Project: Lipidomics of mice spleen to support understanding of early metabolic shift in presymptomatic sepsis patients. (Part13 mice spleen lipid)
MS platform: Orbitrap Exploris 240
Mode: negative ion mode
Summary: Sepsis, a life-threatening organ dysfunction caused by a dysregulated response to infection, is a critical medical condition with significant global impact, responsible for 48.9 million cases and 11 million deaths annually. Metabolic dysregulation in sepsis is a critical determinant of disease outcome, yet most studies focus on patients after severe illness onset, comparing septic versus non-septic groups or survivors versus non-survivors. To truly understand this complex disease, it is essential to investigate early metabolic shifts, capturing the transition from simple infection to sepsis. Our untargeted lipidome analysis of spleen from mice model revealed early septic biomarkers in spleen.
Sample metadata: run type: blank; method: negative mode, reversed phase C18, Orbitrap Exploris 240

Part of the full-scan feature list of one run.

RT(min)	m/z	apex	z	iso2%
18.20	437.891	2.7e4	-	-
18.20	860.848	2.5e4	-	-
18.21	744.139	2.6e4	-	-
18.23	735.845	3.3e4	-	-
18.23	773.810	3.2e4	-	-
18.23	809.849	2.5e4	-	-
18.23	224.028	2.4e4	-	-
18.25	501.859	3.0e4	-	-
18.26	589.841	2.6e4	-	-
18.28	228.846	3.8e4	-	-
18.28	666.059	3.5e4	-	-
18.28	639.856	3.4e4	-	-
18.28	721.802	3.1e4	-	-
18.28	558.811	2.6e4	-	-
18.28	462.117	2.5e4	-	-
18.28	803.832	2.3e4	-	-
18.29	254.917	2.7e4	-	-
18.29	383.865	2.3e4	-	-
18.30	521.855	3.0e4	-	-
18.30	506.132	2.7e4	-	-
18.30	424.177	2.7e4	-	-
18.31	660.841	2.9e4	-	-
18.31	444.106	2.9e4	-	-
18.31	617.227	2.8e4	-	-
18.31	657.828	2.3e4	-	-
18.32	297.047	2.9e4	-	-
18.33	634.890	2.7e4	-	-
18.34	365.140	5.2e4	-	-
18.34	402.885	3.1e4	-	-
18.35	253.965	2.4e4	-	-
18.35	734.829	2.3e4	-	-
18.36	665.121	2.5e4	-	-
18.36	805.622	2.4e4	-	-
18.36	595.121	2.4e4	-	-
18.36	230.843	2.3e4	-	-
18.37	342.969	2.7e4	-	-
18.37	744.140	2.6e4	-	-
18.37	597.135	2.5e4	-	-
18.37	622.879	2.4e4	-	-
18.38	507.121	3.2e4	-	-
18.38	453.867	2.7e4	-	-
18.40	786.842	2.7e4	-	-
18.40	313.164	2.3e4	-	-
18.40	626.798	2.3e4	-	-
18.41	725.816	2.5e4	-	-
18.41	394.175	2.5e4	-	-
18.42	236.929	2.6e4	-	-
18.42	634.892	2.5e4	-	-
18.42	731.177	2.4e4	-	-
18.42	437.892	2.3e4	-	-
18.42	644.850	2.3e4	-	-
18.44	484.834	2.9e4	-	-
18.44	694.786	2.8e4	-	-
18.45	264.934	2.5e4	-	-
18.45	239.903	2.4e4	-	-
18.46	341.913	3.4e4	-	-
18.46	727.814	2.9e4	-	-
18.46	245.893	2.7e4	-	-
18.47	609.557	3.8e4	-	-
18.47	494.244	2.5e4	-	-
18.47	322.893	2.4e4	-	-
18.47	219.863	2.3e4	-	-
18.47	227.932	2.3e4	-	-
18.48	282.941	3.0e4	-	-
18.48	525.144	2.7e4	-	-
18.49	370.886	2.9e4	-	-
18.49	226.978	2.9e4	-	-
18.49	419.320	2.8e4	-	-
18.49	799.820	2.7e4	-	-
18.49	788.779	2.5e4	-	-
18.49	453.925	2.3e4	-	-
18.51	621.860	3.6e4	-	-
18.51	486.903	2.6e4	-	-
18.52	201.071	3.6e4	-	-
18.52	293.885	2.7e4	-	-
18.52	596.840	2.5e4	-	-
18.52	716.841	2.3e4	-	-
18.53	358.860	2.5e4	-	-
18.54	583.118	3.1e4	-	-
18.54	637.833	2.8e4	-	-
18.54	433.128	2.8e4	-	-
18.54	769.796	2.6e4	-	-
18.55	757.836	3.0e4	-	-
18.55	506.132	2.7e4	-	-
18.56	705.820	2.3e4	-	-
18.57	660.841	2.5e4	-	-
18.57	405.267	2.4e4	-	-
18.58	410.956	2.7e4	-	-
18.58	626.548	2.7e4	-	-
18.58	867.809	2.6e4	-	-
18.59	444.106	2.6e4	-	-
18.60	506.862	2.5e4	-	-
18.60	803.197	2.5e4	-	-
18.60	228.963	2.3e4	-	-
18.62	679.819	3.2e4	-	-
18.62	485.911	2.5e4	-	-
18.63	553.873	3.5e4	-	-
18.63	850.819	2.9e4	-	-
18.63	617.227	2.8e4	-	-
18.63	355.158	2.7e4	-	-
18.63	252.916	2.6e4	-	-
18.64	666.060	2.7e4	-	-
18.64	720.790	2.6e4	-	-
18.64	455.862	2.4e4	-	-
18.65	809.849	3.1e4	-	-
18.66	545.187	2.7e4	-	-
18.66	597.134	2.7e4	-	-
18.67	581.526	3.4e4	-	-
18.67	597.857	2.5e4	-	-
18.67	420.899	2.4e4	-	-
18.67	490.824	2.3e4	-	-
18.68	399.927	2.7e4	-	-
18.68	203.060	2.4e4	-	-
18.68	253.965	2.4e4	-	-
18.68	789.790	2.3e4	-	-
18.69	860.848	2.4e4	-	-
18.71	716.841	2.7e4	-	-
18.71	734.828	2.4e4	-	-
18.73	331.979	2.4e4	-	-
18.73	634.890	2.3e4	-	-
18.74	639.855	2.5e4	-	-
18.77	394.891	2.7e4	-	-
18.78	677.544	2.8e4	-	-
18.78	520.872	2.5e4	-	-
18.78	227.932	2.4e4	-	-
18.79	721.803	3.0e4	-	-
18.79	240.059	2.5e4	-	-
18.80	534.155	2.4e4	-	-
18.81	383.143	3.3e4	-	-
18.81	799.820	2.8e4	-	-
18.81	757.835	2.5e4	-	-
18.81	586.810	2.3e4	-	-
18.84	850.818	2.5e4	-	-
18.84	462.117	2.3e4	-	-
18.85	747.806	3.0e4	-	-
18.85	506.861	2.4e4	-	-
18.87	298.156	3.8e4	-	-
18.87	552.822	2.7e4	-	-
18.88	247.983	2.9e4	-	-
18.88	727.813	2.5e4	-	-
18.88	417.899	2.3e4	-	-
18.89	359.875	3.6e4	-	-
18.89	489.214	3.3e4	-	-
18.89	255.822	2.5e4	-	-
18.90	626.548	2.7e4	-	-
18.90	245.893	2.7e4	-	-
18.90	444.106	2.6e4	-	-
18.90	720.790	2.4e4	-	-
18.91	341.109	2.9e4	-	-
18.91	536.153	2.5e4	-	-
18.91	410.956	2.5e4	-	-
18.92	314.079	3.0e4	-	-
18.93	591.837	2.6e4	-	-
18.93	731.177	2.5e4	-	-
18.95	495.108	3.4e4	-	-
18.95	220.814	2.6e4	-	-
18.95	523.850	2.6e4	-	-
18.96	422.230	3.4e4	-	-
18.96	628.795	3.2e4	-	-
18.96	274.982	3.1e4	-	-
18.96	239.067	2.9e4	-	-
18.96	803.196	2.9e4	-	-
18.96	288.936	2.7e4	-	-
18.96	697.815	2.5e4	-	-
18.96	636.214	2.4e4	-	-
18.96	227.493	2.4e4	-	-
18.97	254.101	3.0e4	-	-
18.97	484.834	2.9e4	-	-
18.98	449.312	4.3e4	-	-
18.98	677.544	2.4e4	-	-
18.99	353.200	2.7e4	-	-
18.99	637.834	2.5e4	-	-
19.00	667.857	2.7e4	-	-
19.00	385.953	2.3e4	-	-
19.01	293.178	5.8e4	-	-
19.01	689.847	3.3e4	-	-
19.01	337.205	2.6e4	-	-
19.02	594.167	3.6e4	-	-
19.02	730.179	2.7e4	-	-
19.02	297.047	2.6e4	-	-
19.03	323.997	3.3e4	-	-
19.03	652.803	3.1e4	-	-
19.03	506.132	2.7e4	-	-
19.03	576.174	2.6e4	-	-
19.04	449.855	3.4e4	-	-
19.04	554.891	3.1e4	-	-
19.04	659.825	2.8e4	-	-
19.04	402.885	2.4e4	-	-
19.04	744.140	2.3e4	-	-
19.08	369.127	3.6e4	-	-
19.08	809.849	3.4e4	-	-
19.08	381.958	2.9e4	-	-
19.08	315.965	2.7e4	-	-
19.08	442.855	2.3e4	-	-
19.09	384.896	4.4e4	-	-
19.09	410.162	4.2e4	-	-
19.09	606.195	4.0e4	-	-
19.09	495.849	2.6e4	-	-
19.09	379.931	2.5e4	-	-
19.10	262.892	3.0e4	-	-
19.10	248.922	2.9e4	-	-
19.10	516.827	2.4e4	-	-
19.11	399.927	3.1e4	-	-
19.11	242.176	2.5e4	-	-
19.12	358.860	2.6e4	-	-
19.13	534.156	3.5e4	-	-
19.13	536.153	2.8e4	-	-
19.13	612.849	2.3e4	-	-
19.14	356.846	2.6e4	-	-
19.14	264.934	2.3e4	-	-
19.15	596.164	2.5e4	-	-
19.15	446.103	2.3e4	-	-
19.16	408.886	2.3e4	-	-
19.16	576.175	2.3e4	-	-
19.18	617.226	3.1e4	-	-
19.18	515.112	2.3e4	-	-
19.18	320.904	2.3e4	-	-
19.19	721.804	3.2e4	-	-
19.19	322.872	2.9e4	-	-
19.19	293.885	2.9e4	-	-
19.19	552.822	2.4e4	-	-
19.20	597.857	3.3e4	-	-
19.20	436.894	2.8e4	-	-
19.20	417.925	2.5e4	-	-
19.21	320.875	3.4e4	-	-
19.21	560.808	2.8e4	-	-
19.21	466.161	2.6e4	-	-
19.21	417.899	2.4e4	-	-
19.22	209.080	5.1e4	-	-
19.22	309.174	4.0e4	-	-
19.22	701.809	3.7e4	-	-
19.22	803.196	2.6e4	-	-
19.23	708.825	2.3e4	-	-
19.24	447.143	5.6e4	-	-
19.24	497.847	4.7e4	-	-
19.24	288.859	3.7e4	-	-
19.24	433.128	2.6e4	-	-
19.24	218.817	2.3e4	-	-
19.25	517.112	2.8e4	-	-
19.25	666.059	2.7e4	-	-
19.25	304.914	2.6e4	-	-
19.25	271.228	2.6e4	-	-
19.25	236.929	2.5e4	-	-
19.25	431.857	2.3e4	-	-
19.26	354.912	2.5e4	-	-
19.27	284.899	4.3e4	-	-
19.27	492.821	2.7e4	-	-
19.27	313.164	2.3e4	-	-
19.29	583.118	2.8e4	-	-
19.29	727.813	2.6e4	-	-
19.29	424.177	2.6e4	-	-
19.29	705.821	2.4e4	-	-
19.29	847.812	2.3e4	-	-
19.30	232.932	3.0e4	-	-
19.30	227.493	3.0e4	-	-
19.30	252.916	2.7e4	-	-
19.30	309.895	2.7e4	-	-
19.30	437.892	2.6e4	-	-
19.30	322.893	2.6e4	-	-
19.31	677.545	2.9e4	-	-
19.31	587.827	2.8e4	-	-
19.31	314.079	2.3e4	-	-
19.32	517.842	3.9e4	-	-
19.32	286.862	3.5e4	-	-
19.32	475.858	2.4e4	-	-
19.32	554.890	2.3e4	-	-
19.33	629.827	3.1e4	-	-
19.33	520.872	3.1e4	-	-
19.33	252.997	2.4e4	-	-
19.34	313.880	4.9e4	-	-
19.34	381.868	3.7e4	-	-
19.34	574.177	3.4e4	-	-
19.34	622.877	3.2e4	-	-
19.34	341.109	2.8e4	-	-
19.37	521.854	2.6e4	-	-
19.37	535.289	2.3e4	-	-
19.38	733.830	2.4e4	-	-
19.39	297.047	2.5e4	-	-
19.41	418.071	2.7e4	-	-
19.41	595.122	2.4e4	-	-
19.41	705.821	2.4e4	-	-
19.42	388.891	2.4e4	-	-
19.42	628.795	2.4e4	-	-
19.43	384.862	3.5e4	-	-
19.43	383.865	2.8e4	-	-
19.44	594.123	3.1e4	-	-
19.44	223.886	3.1e4	-	-
19.44	530.867	3.0e4	-	-
19.44	380.159	2.4e4	-	-
19.45	776.814	3.2e4	-	-
19.45	867.808	2.9e4	-	-
19.45	327.180	2.8e4	-	-
19.45	617.227	2.4e4	-	-
19.45	544.862	2.3e4	-	-
19.46	545.187	3.1e4	-	-
19.47	597.134	3.0e4	-	-
19.48	317.965	3.3e4	-	-
19.48	598.854	3.1e4	-	-
19.48	591.837	2.8e4	-	-
19.48	416.847	2.5e4	-	-
19.48	252.916	2.5e4	-	-
19.48	788.777	2.5e4	-	-
19.49	495.849	3.5e4	-	-
19.49	554.890	3.1e4	-	-
19.49	692.790	3.1e4	-	-
19.49	789.790	3.0e4	-	-
19.49	408.886	2.4e4	-	-
19.50	434.862	5.0e4	-	-
19.50	462.116	2.5e4	-	-
19.50	934.781	2.4e4	-	-
19.52	606.195	2.7e4	-	-
19.53	340.899	3.2e4	-	-
19.54	394.175	2.9e4	-	-
19.55	557.834	3.2e4	-	-
19.55	569.846	2.8e4	-	-
19.56	227.931	3.0e4	-	-
19.56	637.833	2.7e4	-	-
19.57	707.844	3.3e4	-	-
19.57	410.812	2.8e4	-	-
19.57	516.827	2.5e4	-	-
19.57	506.132	2.4e4	-	-
19.57	840.790	2.3e4	-	-
19.58	455.863	3.6e4	-	-
19.58	388.891	2.5e4	-	-
19.58	245.893	2.5e4	-	-
19.59	402.884	2.6e4	-	-
19.59	928.834	2.5e4	-	-
19.59	918.807	2.3e4	-	-
19.60	462.879	2.9e4	-	-
19.60	384.862	2.8e4	-	-
19.60	247.983	2.8e4	-	-
19.60	734.828	2.7e4	-	-
19.62	634.890	3.0e4	-	-
19.62	774.799	2.8e4	-	-
19.62	385.953	2.8e4	-	-
19.62	636.213	2.5e4	-	-
19.63	639.857	3.5e4	-	-
19.63	462.117	2.5e4	-	-
19.64	396.146	4.4e4	-	-
19.64	381.958	3.2e4	-	-
19.64	557.201	2.5e4	-	-
19.65	396.961	2.6e4	-	-
19.65	667.857	2.5e4	-	-
19.65	344.998	2.3e4	-	-
19.67	449.855	3.3e4	-	-
19.67	705.821	3.0e4	-	-
19.67	490.824	2.8e4	-	-
19.67	543.162	2.6e4	-	-
19.67	224.028	2.6e4	-	-
19.68	558.811	2.9e4	-	-
19.68	478.944	2.9e4	-	-
19.68	307.922	2.6e4	-	-
19.68	247.890	2.6e4	-	-
19.68	327.180	2.5e4	-	-
19.68	223.886	2.5e4	-	-
19.69	789.789	3.5e4	-	-
19.69	239.067	2.6e4	-	-
19.69	363.941	2.4e4	-	-
19.70	654.797	3.0e4	-	-
19.70	840.789	2.9e4	-	-
19.70	486.903	2.8e4	-	-
19.70	802.816	2.6e4	-	-
19.70	556.212	2.5e4	-	-
19.70	530.866	2.5e4	-	-
19.70	331.979	2.3e4	-	-
19.71	496.103	3.8e4	-	-
19.71	488.886	3.1e4	-	-
19.71	697.817	2.8e4	-	-
19.71	316.960	2.4e4	-	-
19.72	866.794	3.4e4	-	-
19.72	560.808	3.4e4	-	-
19.72	918.807	3.1e4	-	-
19.72	677.545	2.7e4	-	-
19.74	266.968	3.1e4	-	-
19.74	626.798	3.0e4	-	-
19.74	893.810	3.0e4	-	-
19.74	309.895	2.4e4	-	-
19.75	604.196	3.9e4	-	-
19.75	837.784	2.5e4	-	-
19.76	743.138	3.8e4	-	-
19.76	228.846	2.8e4	-	-
19.76	495.849	2.7e4	-	-
19.77	867.808	3.5e4	-	-
19.77	634.890	3.1e4	-	-
19.77	535.289	2.6e4	-	-
19.78	585.829	4.3e4	-	-
19.78	508.877	3.1e4	-	-
19.78	628.795	2.9e4	-	-
19.78	326.904	2.7e4	-	-
19.78	631.823	2.7e4	-	-
19.78	617.227	2.5e4	-	-
19.78	690.865	2.4e4	-	-
19.78	385.879	2.4e4	-	-
19.78	399.927	2.4e4	-	-
19.78	505.880	2.3e4	-	-
19.79	569.846	2.6e4	-	-
19.79	735.844	2.6e4	-	-
19.79	707.844	2.6e4	-	-
19.79	733.830	2.6e4	-	-
19.80	350.928	4.3e4	-	-
